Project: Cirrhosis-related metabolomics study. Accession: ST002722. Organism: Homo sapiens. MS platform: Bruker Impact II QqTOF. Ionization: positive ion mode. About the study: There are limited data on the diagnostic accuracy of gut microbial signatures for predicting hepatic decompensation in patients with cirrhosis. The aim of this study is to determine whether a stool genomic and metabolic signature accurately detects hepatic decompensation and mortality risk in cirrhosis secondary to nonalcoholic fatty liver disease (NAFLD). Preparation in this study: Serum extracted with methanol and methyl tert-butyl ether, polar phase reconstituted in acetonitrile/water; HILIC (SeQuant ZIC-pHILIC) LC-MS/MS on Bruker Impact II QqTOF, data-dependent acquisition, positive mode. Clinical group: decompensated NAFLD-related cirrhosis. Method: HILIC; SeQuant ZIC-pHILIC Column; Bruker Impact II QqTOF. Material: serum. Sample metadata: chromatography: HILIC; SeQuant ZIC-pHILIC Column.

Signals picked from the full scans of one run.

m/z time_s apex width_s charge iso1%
172.994 1572 3.9e2 3 - -
81.035 1572 6.3e2 14 - -
125.076 1573 5.7e2 1 - -
82.030 1574 5.8e2 11 - -
311.208 1576 1.4e3 24 - -
219.077 1577 5.0e2 5 - -
73.069 1577 4.4e2 5 - -
125.075 1577 4.8e2 2 - -
141.044 1577 6.2e2 6 - -
123.060 1577 3.9e2 5 - -
73.068 1579 5.9e2 2 - -
161.072 1580 4.7e2 2 - -
104.996 1581 6.2e2 4 - -
116.990 1582 5.6e2 10 - -
219.078 1582 5.3e2 4 - -
177.013 1585 5.7e2 19 - -
201.066 1586 7.7e2 57 - -
104.997 1586 6.6e2 5 - -
219.078 1586 6.5e2 2 - -
155.979 1587 7.3e2 24 - -
132.106 1588 4.6e2 2 - -
82.030 1589 5.0e2 8 - -
163.024 1590 6.0e2 3 - -
73.068 1590 4.6e2 2 - -
159.002 1590 6.1e2 5 - -
161.035 1590 5.9e2 4 - -
125.076 1592 6.2e2 8 - -
81.035 1592 7.8e2 37 - -
177.012 1593 4.8e2 4 - -
219.078 1593 6.0e2 6 - -
221.093 1594 1.1e3 24 - -
329.219 1594 7.7e2 10 - -
125.075 1597 5.6e2 6 - -
161.035 1597 4.8e2 3 - -
173.990 1600 6.8e2 6 - -
219.078 1601 6.1e2 9 - -
131.122 1602 3.9e2 4 - -
82.030 1603 6.2e2 13 - -
235.055 1603 5.6e2 4 - -
175.033 1605 9.5e2 57 - -
104.996 1606 7.8e2 14 - -
217.045 1606 7.0e2 21 - -
155.979 1606 9.8e2 23 - -
219.059 1607 3.6e2 5 - -
159.001 1607 6.9e2 14 - -
305.975 1607 4.9e2 6 - -
177.012 1607 5.1e2 2 - -
201.104 1607 4.6e2 3 - -
316.244 1608 5.6e2 5 - -
128.074 1608 4.4e2 2 - -
163.024 1609 9.0e2 29 - -
329.219 1609 8.5e2 13 - -
221.093 1610 1.1e3 27 - -
116.990 1610 7.5e2 8 - -
305.975 1612 5.5e2 2 - -
104.996 1612 6.7e2 8 - -
128.075 1612 5.0e2 3 - -
82.030 1612 8.5e2 6 - -
159.056 1613 1.1e3 24 - -
141.044 1613 8.0e2 49 - -
125.076 1613 7.4e2 5 - -
173.990 1616 6.1e2 3 - -
177.013 1616 4.8e2 5 - -
219.060 1616 4.1e2 4 - -
125.075 1616 6.5e2 4 - -
161.035 1616 4.8e2 5 - -
315.239 1617 1.1e3 33 - -
81.035 1620 7.4e2 10 - -
161.034 1620 6.2e2 8 - -
143.059 1621 1.4e3 58 - -
173.990 1622 4.6e2 3 - -
203.082 1624 1.1e3 10 - -
219.058 1624 4.0e2 5 - -
73.068 1624 4.9e2 4 - -
116.991 1624 4.6e2 4 - -
219.078 1625 6.3e2 10 - -
177.012 1625 5.4e2 4 - -
101.012 1625 5.5e2 2 - -
125.075 1625 5.2e2 3 - -
329.218 1626 8.8e2 26 - -
235.057 1628 4.2e2 3 - -
159.002 1628 7.6e2 25 - -
305.975 1629 4.4e2 2 - -
161.034 1629 4.3e2 4 - -
219.077 1630 6.1e2 3 - -
177.067 1631 5.5e2 3 - -
315.239 1633 9.7e2 10 - -
173.990 1633 4.1e2 5 - -
163.024 1633 8.8e2 11 - -
217.044 1634 7.5e2 31 - -
177.013 1634 6.4e2 5 - -
81.035 1634 5.9e2 12 - -
161.034 1636 4.0e2 3 - -
116.990 1636 5.2e2 5 - -
177.013 1638 6.6e2 8 - -
428.288 1639 6.5e2 3 - -
141.044 1640 8.7e2 12 - -
201.067 1640 5.3e2 8 - -
329.219 1641 6.0e2 2 - -
283.271 1641 5.6e2 3 - -
